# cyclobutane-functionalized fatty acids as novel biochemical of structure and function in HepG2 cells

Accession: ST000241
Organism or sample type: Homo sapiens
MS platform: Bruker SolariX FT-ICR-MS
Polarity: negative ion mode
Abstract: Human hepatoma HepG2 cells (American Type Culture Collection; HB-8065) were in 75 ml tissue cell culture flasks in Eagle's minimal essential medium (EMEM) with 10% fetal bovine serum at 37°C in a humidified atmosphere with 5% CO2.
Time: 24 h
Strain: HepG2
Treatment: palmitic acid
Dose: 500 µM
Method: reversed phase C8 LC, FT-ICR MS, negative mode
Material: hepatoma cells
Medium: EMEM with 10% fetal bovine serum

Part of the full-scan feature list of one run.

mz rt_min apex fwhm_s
836.522 27.19 2.8e5 23
384.286 27.19 1.4e5 23
768.537 27.20 9.2e6 19
1034.703 27.20 9.9e5 8
808.404 27.22 1.8e6 10
843.656 27.22 2.1e5 9
1500.029 27.23 5.9e5 18
1538.048 27.23 3.3e5 16
776.555 27.23 2.7e5 107
831.530 27.23 1.9e5 12
1247.262 27.28 7.3e5 8
730.524 27.28 4.7e5 24
258.858 27.28 4.2e5 32
872.660 27.29 5.1e5 9
827.084 27.29 1.4e5 67
757.541 27.29 1.3e5 13
778.533 27.31 1.0e6 99
259.193 27.32 1.9e5 110
777.511 27.34 2.9e5 113
756.538 27.37 2.4e5 33
802.541 27.38 2.0e6 118
776.545 27.38 5.6e5 114
1018.710 27.38 3.0e5 7
821.569 27.38 2.3e5 11
776.508 27.40 5.9e5 114
804.546 27.40 3.2e5 71
706.621 27.40 1.4e5 11
779.536 27.41 2.5e5 79
776.527 27.43 7.7e6 115
258.858 27.43 4.2e5 10
751.516 27.43 2.4e5 47
1536.043 27.44 1.6e5 17
820.566 27.45 2.9e5 19
845.514 27.45 1.9e5 18
680.606 27.47 5.9e5 9
856.666 27.47 3.4e5 10
1508.020 27.47 3.3e5 64
803.544 27.48 1.0e6 113
829.559 27.48 1.4e5 38
777.501 27.48 1.4e5 25
750.513 27.51 4.6e5 64
1509.024 27.51 3.3e5 57
793.516 27.51 2.6e5 39
846.475 27.51 2.3e5 6
766.499 27.51 1.4e5 37
1534.039 27.53 2.5e5 15
777.548 27.57 2.6e5 119
776.565 27.57 1.3e5 10
802.521 27.59 1.8e5 106
893.722 27.66 1.5e5 7
844.511 27.68 2.7e5 69
828.556 27.68 2.2e5 44
1479.046 27.68 1.6e5 19
1321.274 27.69 4.2e5 9
802.561 27.71 1.7e5 93
694.621 27.72 1.1e6 10
836.434 27.74 1.9e6 10
239.522 27.77 2.9e5 10
239.522 27.87 5.1e5 6
1478.041 27.90 2.2e5 29
752.543 27.90 1.5e5 18
746.545 27.92 5.7e5 23
719.498 27.92 1.7e5 28
1503.047 27.92 1.3e5 9
1451.025 27.93 5.7e5 27
745.523 27.95 1.7e5 7
1464.038 27.96 4.2e5 20
359.277 27.96 1.9e5 12
1452.028 27.98 3.3e5 26
1477.037 27.99 3.6e5 26
1440.026 27.99 3.5e5 16
874.504 27.99 1.4e5 8
770.553 28.01 6.5e5 30
744.538 28.02 4.3e6 25
1465.041 28.02 5.1e5 16
248.194 28.02 2.4e5 24
786.508 28.04 2.1e5 22
718.524 28.05 1.5e7 25
239.522 28.05 8.7e5 20
359.277 28.05 2.2e5 14
781.517 28.05 2.0e5 31
1438.020 28.07 7.6e5 17
1450.021 28.07 7.3e5 27
1395.286 28.07 4.8e5 9
745.559 28.07 1.5e5 22
744.565 28.07 1.4e5 23
1396.288 28.08 7.1e5 8
1490.046 28.08 1.4e5 15
1476.035 28.10 3.7e5 25
718.493 28.10 2.7e5 32
745.525 28.10 1.8e5 13
796.567 28.13 1.6e5 32
1453.033 28.14 1.4e5 19
864.464 28.19 2.0e6 10
778.557 28.26 1.5e5 12
950.726 28.28 2.9e5 10
923.709 28.31 3.2e5 9
949.723 28.34 2.6e5 11
924.712 28.35 2.1e5 11
821.667 28.35 1.3e5 8
847.682 28.38 5.6e5 9
873.696 28.38 4.6e5 8
1469.300 28.41 4.9e5 6
887.748 28.53 1.6e5 13
887.711 28.56 5.1e6 14
295.925 28.57 2.8e5 14
951.738 28.60 1.5e5 9
892.493 28.66 3.7e5 6
1543.314 28.71 3.6e5 7
901.725 28.72 7.0e5 11
875.711 28.75 1.8e6 11
849.697 28.80 1.2e6 11
927.740 28.81 2.3e5 14
823.683 28.81 1.4e5 13
953.753 28.86 1.4e5 13
777.530 28.90 6.9e5 13
803.544 28.93 2.5e5 13
750.512 28.93 1.6e5 9
920.524 28.98 3.6e5 7
1618.325 29.01 2.7e5 8
903.741 29.05 1.3e6 13
929.755 29.05 4.1e5 11
904.745 29.10 9.0e5 11
877.727 29.13 1.8e6 14
877.703 29.16 1.5e5 12
851.713 29.17 1.0e6 11
1694.333 29.22 1.8e5 12
1691.334 29.23 1.6e5 12
931.771 29.33 4.2e5 10
948.552 29.33 3.7e5 9
957.785 29.33 1.9e5 8
906.760 29.36 4.1e5 9
905.757 29.41 6.1e5 11
879.743 29.44 3.5e5 12
718.524 29.45 1.7e5 58
1767.321 29.50 1.8e5 4
903.741 29.56 1.6e5 30
766.522 29.63 1.5e5 27
959.801 29.63 1.5e5 8
976.582 29.65 3.3e5 11
933.786 29.71 1.6e5 10
776.545 29.86 1.4e5 29
1004.611 30.02 2.1e5 16
776.545 30.15 1.7e5 40
747.549 30.18 2.2e5 124
750.512 30.38 1.7e5 27
748.553 30.47 1.5e5 27
766.522 30.47 1.3e5 44
776.527 30.63 2.1e6 567
804.547 30.86 1.5e5 66
777.530 31.01 1.1e6 472
776.545 31.06 1.8e5 42
776.545 31.62 1.6e5 21
778.533 31.65 3.1e5 79
803.544 31.72 4.3e5 880
750.512 31.80 1.4e5 19
819.530 31.90 1.4e5 6
738.492 32.21 1.7e5 7
804.547 32.32 1.5e5 120
776.545 32.63 1.7e5 41
750.512 32.97 1.5e5 139
776.545 33.06 1.6e5 11
776.545 34.14 1.4e5 19
844.511 34.29 1.6e5 9
827.083 34.72 1.4e5 8
776.508 34.90 1.6e5 211
793.516 35.00 2.0e5 110
804.547 35.35 1.4e5 68
829.558 36.15 1.5e5 50
750.513 36.21 1.4e5 172
844.511 36.23 1.4e5 23
776.545 36.24 1.3e5 17
829.559 36.45 1.5e5 27
844.511 36.70 1.5e5 16
829.559 36.87 1.5e5 9
766.522 37.63 1.4e5 20
829.559 37.67 1.4e5 50
1422.889 37.88 1.4e5 18
1421.886 37.96 1.6e5 21
1395.873 38.29 1.8e5 44
804.547 38.30 1.4e5 248
671.069 38.33 1.4e5 13
857.653 38.44 1.7e5 15
829.559 38.50 1.7e5 36
1396.876 38.51 1.7e5 56
776.508 38.51 1.4e5 131
1395.871 38.57 2.1e5 38
1370.865 38.66 2.2e5 69
1369.862 38.76 2.2e5 59
766.522 38.93 1.4e5 14
1343.846 39.21 1.8e5 41
766.522 39.35 1.5e5 64
1343.847 39.70 1.5e5 18
1370.867 39.73 1.6e5 20
1369.863 39.85 1.3e5 7
1449.916 40.27 1.6e5 27
804.547 40.42 1.3e5 57
1450.918 40.57 1.4e5 18
1425.909 40.75 1.8e5 46
1423.902 40.78 3.2e5 72
